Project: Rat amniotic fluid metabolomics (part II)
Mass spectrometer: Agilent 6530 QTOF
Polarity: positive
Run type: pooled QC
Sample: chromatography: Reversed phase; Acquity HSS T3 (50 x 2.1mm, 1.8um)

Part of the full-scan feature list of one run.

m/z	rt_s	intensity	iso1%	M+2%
415.763	1309	5.4e3	-	-
439.261	1309	3.9e3	-	-
275.627	1310	1.3e4	-	-
578.277	1310	1.3e4	38	-
104.107	1310	1.0e4	-	-
425.217	1310	9.3e3	-	-
276.623	1310	5.3e3	-	-
532.282	1310	5.2e3	-	-
311.217	1310	4.9e3	-	-
584.293	1310	4.4e3	34	-
522.290	1310	4.0e3	-	-
581.366	1310	1.0e4	-	-
308.616	1310	6.6e3	-	-
574.264	1310	6.3e3	-	-
268.636	1310	5.2e3	-	-
274.626	1310	5.0e3	-	-
399.256	1311	5.3e3	-	-
295.224	1311	7.9e3	-	-
452.279	1311	7.8e3	-	-
445.731	1311	4.0e3	40	-
417.751	1312	2.1e4	56	-
353.265	1312	8.3e3	-	-
427.761	1312	6.5e3	-	-
586.874	1312	5.7e3	93	-
577.868	1312	4.7e3	-	-
255.230	1312	3.9e3	-	-
429.267	1312	3.9e3	-	-
267.208	1312	2.0e4	19	-
191.606	1312	1.5e4	27	-
377.165	1312	1.3e4	29	-
679.424	1312	9.1e3	48	-
325.214	1312	8.6e3	24	-
625.393	1312	7.3e3	44	-
379.170	1312	6.9e3	-	-
681.435	1312	6.2e3	49	32
362.219	1312	4.9e3	-	-
501.326	1312	4.7e3	-	-
477.320	1313	2.9e4	25	9
361.210	1313	1.7e4	-	-
247.149	1313	5.7e3	-	-
